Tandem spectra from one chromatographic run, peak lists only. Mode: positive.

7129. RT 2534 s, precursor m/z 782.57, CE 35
mz,intensity
374.26,300
449.64,227
502.50,999
503.54,364
504.49,827
520.81,330
522.39,229
643.32,373
664.90,255
686.78,261
718.00,287
724.48,606
740.34,319
741.48,700

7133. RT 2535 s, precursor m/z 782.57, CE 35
mz,intensity
502.39,77
520.38,65
597.76,39
598.64,182
599.59,52
641.42,53
721.80,270
722.46,999
723.43,250
763.83,34

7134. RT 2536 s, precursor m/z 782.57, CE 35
mz,intensity
453.45,101
473.43,133
502.50,381
503.53,183
520.29,247
549.98,107
599.98,102
600.60,293
642.78,187
649.83,122
722.74,355
723.45,999
724.53,828
765.58,184

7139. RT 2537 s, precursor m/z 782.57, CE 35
mz,intensity
502.35,170
520.52,113
597.98,47
598.63,200
599.49,72
721.86,363
722.50,999
723.52,394

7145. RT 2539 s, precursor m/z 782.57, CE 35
mz,intensity
502.49,75
520.50,70
597.65,50
598.57,161
599.70,93
641.68,46
722.32,999
723.40,345
764.05,38

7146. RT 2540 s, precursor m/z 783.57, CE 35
mz,intensity
389.43,151
502.53,371
503.47,392
521.23,639
539.48,157
557.47,165
600.60,358
617.80,200
648.55,220
697.29,200
722.57,357
723.62,496
724.32,999
765.54,390

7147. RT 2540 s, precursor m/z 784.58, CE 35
mz,intensity
317.33,298
418.46,194
502.44,679
503.34,208
504.50,841
520.42,340
522.32,228
575.74,391
643.45,284
722.96,221
724.39,999
725.29,478
765.40,398
766.66,519

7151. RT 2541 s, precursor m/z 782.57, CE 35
mz,intensity
502.39,67
520.49,65
598.61,138
599.54,39
722.34,999
723.42,348

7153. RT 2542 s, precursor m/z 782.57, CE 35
mz,intensity
461.32,271
500.30,260
502.41,999
504.51,369
520.45,756
522.31,464
599.81,259
600.74,359
601.64,336
724.62,432
725.58,476
741.69,500
765.56,367
767.09,360

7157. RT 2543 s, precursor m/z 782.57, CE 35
mz,intensity
502.41,98
520.35,64
598.60,95
599.56,68
641.50,45
722.35,999
723.42,284

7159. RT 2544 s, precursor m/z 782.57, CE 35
mz,intensity
461.54,153
502.43,595
503.60,350
504.57,663
520.32,395
521.52,288
522.42,211
643.45,427
661.63,154
724.03,346
724.71,999
738.65,172
752.36,283
766.67,223

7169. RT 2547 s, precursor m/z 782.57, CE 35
mz,intensity
502.51,102
520.48,60
597.79,34
598.66,104
599.63,57
721.81,128
722.48,999
723.43,299

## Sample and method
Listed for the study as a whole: Medicago truncatula, blank sample
Acquired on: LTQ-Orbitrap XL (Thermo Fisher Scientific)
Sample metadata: organism: Medicago truncatula; cultivar: Jemalong A17; treatment: 13C-labeled; tissue: shoot
Project: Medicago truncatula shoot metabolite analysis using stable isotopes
